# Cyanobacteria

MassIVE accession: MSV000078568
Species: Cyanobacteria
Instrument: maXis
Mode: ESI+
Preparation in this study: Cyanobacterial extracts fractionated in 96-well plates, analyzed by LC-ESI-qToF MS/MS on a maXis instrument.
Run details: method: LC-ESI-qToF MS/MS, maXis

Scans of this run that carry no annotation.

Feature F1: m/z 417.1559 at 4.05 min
{"moz": [119.084,125.059,128.150,218.079,231.136,237.149,273.143,283.134,309.081,316.131,331.151,338.146,345.174,345.237,346.143,355.228,357.245,363.252,371.184,402.177,402.240,415.211],
 "intensity": [14,12,15,12,15,14,17,19,15,12,44,22,18,14,14,16,20,14,15,14,12,100]}

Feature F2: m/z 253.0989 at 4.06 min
{"moz": [95.048,105.068,109.061,119.084,123.081,125.063,129.139,135.114,145.069,145.100,146.105,147.079,159.117,163.111,164.113,169.098,177.127,187.109,188.116,193.122,205.121,251.163],
 "intensity": [19,12,21,12,12,10,10,13,10,36,16,40,19,100,21,16,20,33,13,13,28,17]}

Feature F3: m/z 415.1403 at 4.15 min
{"moz": [99.040,123.042,141.058,165.130,203.142,219.100,227.130,263.121,279.153,281.175,285.145,317.129,331.148,355.224,360.224,371.177,375.739,397.015,399.023,412.240,413.190,413.268],
 "intensity": [18,20,19,19,19,22,19,20,30,19,29,31,19,39,32,23,21,36,19,19,100,30]}

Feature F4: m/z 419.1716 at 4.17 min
{"moz": [110.076,139.108,165.124,178.095,179.068,181.100,190.055,219.101,225.122,239.124,247.135,291.134,321.220,333.172,336.986,355.220,357.237,371.181,399.212,401.237,416.232,417.222],
 "intensity": [15,14,22,15,16,15,15,23,14,32,15,17,15,32,15,15,20,24,22,24,25,100]}

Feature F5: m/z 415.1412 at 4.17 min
{"moz": [145.087,150.042,153.090,169.096,173.062,173.099,178.970,179.097,179.142,197.140,215.054,233.113,233.158,251.122,253.214,279.158,313.159,315.331,385.211,400.164,413.195,413.261],
 "intensity": [47,60,43,50,44,48,46,52,55,46,55,82,49,43,53,84,45,53,55,52,100,67]}

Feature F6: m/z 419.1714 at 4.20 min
{"moz": [139.080,209.117,227.112,239.122,271.127,272.183,292.913,303.154,306.048,331.148,333.163,355.218,357.089,357.238,358.071,359.243,361.230,371.206,372.188,375.240,416.209,417.226],
 "intensity": [15,15,18,27,30,15,15,21,20,23,16,18,15,19,18,16,26,17,17,17,38,100]}

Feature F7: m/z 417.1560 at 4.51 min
{"moz": [147.045,148.048,165.127,178.096,194.134,211.090,219.099,261.104,287.158,313.000,313.178,315.155,316.155,331.151,333.162,337.150,341.166,346.057,357.242,371.191,372.190,415.207],
 "intensity": [16,18,16,33,19,17,48,24,19,18,23,49,19,26,17,20,22,20,42,30,22,100]}

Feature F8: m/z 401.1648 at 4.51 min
{"moz": [131.089,173.093,185.979,202.093,205.907,215.098,216.106,221.120,226.752,257.155,283.031,284.042,285.032,288.127,297.002,297.034,302.941,303.155,309.102,310.923,319.178,399.213],
 "intensity": [30,38,40,28,29,70,33,33,42,28,39,43,59,34,28,63,32,32,32,31,39,100]}

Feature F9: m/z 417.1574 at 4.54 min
{"moz": [130.825,159.115,185.098,193.112,217.119,219.095,259.129,262.063,294.184,301.004,303.152,315.155,316.158,331.148,337.139,339.068,341.172,358.247,359.180,383.828,399.214,415.203],
 "intensity": [24,36,22,31,24,56,26,24,22,31,30,70,29,36,26,31,25,31,30,24,24,100]}

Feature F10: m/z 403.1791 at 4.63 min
{"moz": [109.097,126.064,171.135,183.103,191.184,195.097,206.089,227.874,230.117,231.099,239.138,266.101,271.130,289.161,309.136,317.140,318.139,323.066,325.139,366.078,383.211,401.226],
 "intensity": [12,13,10,11,11,15,11,10,12,12,10,10,10,15,16,15,12,11,13,12,15,100]}

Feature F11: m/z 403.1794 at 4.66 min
{"moz": [113.135,119.089,135.004,137.060,137.130,191.118,193.087,207.139,223.132,263.230,289.168,311.333,317.136,317.166,335.005,341.229,343.187,357.040,385.220,400.155,401.115,401.227],
 "intensity": [17,12,14,12,12,14,12,14,13,20,14,12,26,20,14,14,23,13,17,12,13,100]}

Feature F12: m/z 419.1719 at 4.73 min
{"moz": [120.098,147.040,199.171,219.099,247.129,261.079,268.125,296.051,316.128,320.323,321.678,326.143,327.161,331.149,339.094,341.095,357.229,360.191,371.179,401.228,416.209,417.225],
 "intensity": [12,14,14,12,18,13,11,13,11,11,15,14,13,30,14,12,18,14,17,16,19,100]}

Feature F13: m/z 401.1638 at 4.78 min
{"moz": [129.076,178.127,195.093,207.133,218.120,219.096,233.154,252.127,257.053,257.147,285.889,287.161,332.946,340.043,341.192,352.927,353.028,353.174,357.254,369.203,385.232,399.208],
 "intensity": [15,12,18,12,14,12,12,13,13,14,15,21,12,13,12,12,15,12,16,14,18,100]}

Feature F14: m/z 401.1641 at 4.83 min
{"moz": [153.084,175.025,191.066,195.097,200.949,209.056,241.123,257.147,258.159,259.135,272.104,299.205,305.286,318.175,323.252,353.174,354.169,357.243,360.145,381.185,399.214,399.274],
 "intensity": [12,12,14,13,13,13,14,32,17,12,12,15,12,13,19,13,13,14,15,13,100,17]}

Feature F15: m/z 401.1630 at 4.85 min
{"moz": [107.093,135.004,141.072,167.063,171.141,209.177,235.109,250.086,257.146,269.153,300.143,312.708,322.263,323.203,324.196,327.232,329.165,354.185,355.183,359.145,385.216,399.211],
 "intensity": [15,14,14,20,16,17,14,15,36,19,14,17,19,27,14,17,15,18,30,14,14,100]}

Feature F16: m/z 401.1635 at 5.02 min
{"moz": [146.074,179.105,193.190,214.083,215.153,218.135,219.096,233.112,235.137,241.124,242.126,256.065,274.113,274.149,285.169,336.216,354.327,355.183,362.990,383.213,384.245,399.212],
 "intensity": [22,19,18,19,16,16,43,17,18,32,19,17,17,24,17,18,17,23,17,21,17,100]}

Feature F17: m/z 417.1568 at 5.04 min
{"moz": [121.096,133.064,147.075,159.080,171.102,192.079,219.097,247.049,250.246,285.029,287.147,325.051,333.173,337.071,338.299,357.845,359.171,373.205,385.232,399.018,399.857,415.275],
 "intensity": [57,56,49,100,52,58,70,85,56,61,53,63,51,84,49,55,55,49,65,54,50,52]}

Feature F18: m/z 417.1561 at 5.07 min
{"moz": [145.061,145.099,193.121,215.045,220.935,234.140,239.138,241.123,247.048,247.130,283.030,285.028,285.147,295.031,328.126,332.160,341.097,353.171,359.175,392.314,415.113,415.209],
 "intensity": [36,34,35,34,34,36,36,33,35,34,90,52,35,34,50,37,35,45,35,34,49,100]}

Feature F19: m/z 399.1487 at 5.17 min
{"moz": [129.053,135.113,160.966,165.086,165.124,166.088,199.149,250.108,261.066,261.154,283.029,284.031,285.028,317.069,319.192,320.191,340.085,344.040,374.996,379.010,395.204,397.200],
 "intensity": [36,35,34,65,35,37,35,40,45,56,100,47,97,34,53,37,34,36,37,51,36,51]}

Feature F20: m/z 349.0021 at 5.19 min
{"moz": [145.105,151.144,152.077,156.098,177.098,177.128,191.083,191.141,199.161,203.082,219.103,260.986,267.262,271.128,273.850,286.934,288.040,288.922,306.989,314.248,347.182,347.266],
 "intensity": [37,36,35,36,39,69,32,40,42,37,36,43,38,35,34,34,43,38,36,38,59,100]}

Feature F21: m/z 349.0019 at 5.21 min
{"moz": [131.089,149.140,153.129,159.123,171.118,187.114,191.108,195.039,199.098,233.161,234.232,282.184,288.930,289.132,289.166,292.934,305.171,310.149,313.145,325.676,347.218,347.259],
 "intensity": [53,52,55,58,62,54,55,65,56,66,53,66,55,53,61,66,59,54,56,53,79,100]}

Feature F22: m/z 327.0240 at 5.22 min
{"moz": [152.060,153.065,156.967,168.058,200.090,203.079,213.168,215.025,229.096,233.041,234.077,251.045,252.050,257.149,258.072,260.183,282.268,285.281,304.294,309.102,325.138,325.199],
 "intensity": [92,91,34,31,30,30,27,100,31,52,32,41,28,26,32,25,28,59,35,26,29,27]}

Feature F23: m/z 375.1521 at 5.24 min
{"moz": [135.071,185.931,187.075,201.034,205.123,225.132,249.112,255.122,255.200,257.114,272.088,280.855,295.158,301.178,313.180,313.910,336.176,357.202,360.221,373.192,373.225,373.265],
 "intensity": [37,47,55,43,43,46,39,39,39,49,50,48,39,78,38,46,52,38,49,100,63,40]}

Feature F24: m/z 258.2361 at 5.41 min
{"moz": [99.046,109.099,110.110,111.114,119.086,121.103,123.013,128.079,133.100,141.016,151.112,158.058,162.195,189.160,193.117,196.116,205.097,207.171,209.123,217.087,256.262,256.300],
 "intensity": [58,54,60,48,53,63,53,62,82,52,58,60,70,100,64,51,55,53,56,58,53,74]}

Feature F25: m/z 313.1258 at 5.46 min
{"moz": [132.943,136.123,137.135,149.062,157.004,159.120,177.048,193.082,201.158,202.860,232.957,248.961,266.173,267.073,267.985,269.188,285.277,293.175,297.127,311.053,311.187,311.218],
 "intensity": [100,78,81,74,71,98,83,79,72,74,78,78,81,76,98,88,78,90,78,93,71,90]}

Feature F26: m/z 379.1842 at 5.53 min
{"moz": [133.085,143.084,147.118,162.187,167.099,167.156,213.162,217.155,219.172,227.163,235.167,282.234,301.143,311.187,313.173,331.157,333.206,361.234,362.244,364.987,375.254,377.231],
 "intensity": [28,22,30,26,24,25,24,100,39,26,56,23,23,24,61,31,41,32,23,30,26,46]}

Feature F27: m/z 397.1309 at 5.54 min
{"moz": [137.102,153.070,174.098,204.064,219.097,229.011,240.186,249.196,267.077,271.135,271.167,295.196,334.203,353.170,354.175,361.232,362.238,368.096,379.258,381.207,382.202,395.229],
 "intensity": [8,8,9,8,10,9,10,9,8,10,9,10,10,100,39,15,12,10,9,21,8,8]}

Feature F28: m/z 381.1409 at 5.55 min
{"moz": [95.048,109.104,113.023,133.065,175.110,217.156,218.168,219.175,235.171,236.171,243.106,278.921,294.089,301.181,303.154,313.180,315.197,345.242,354.182,378.242,379.194,379.253],
 "intensity": [26,41,26,25,25,36,25,37,65,38,25,32,25,34,35,33,39,41,28,39,35,100]}

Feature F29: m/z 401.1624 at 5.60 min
{"moz": [137.065,145.894,193.935,195.117,213.130,233.149,262.899,262.921,290.151,303.131,313.140,315.159,323.057,325.220,353.097,353.168,354.174,371.212,371.256,383.215,383.345,399.212],
 "intensity": [17,17,21,16,17,16,19,15,20,18,19,15,15,17,15,43,30,19,18,24,15,100]}

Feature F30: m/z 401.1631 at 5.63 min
{"moz": [119.080,155.086,165.023,173.167,191.102,204.112,205.083,208.028,219.138,220.112,244.134,299.159,302.903,319.224,322.070,343.162,352.925,382.251,385.235,398.267,399.213,399.304],
 "intensity": [6,7,7,7,7,8,7,7,8,7,8,9,7,7,7,7,6,7,14,7,100,7]}
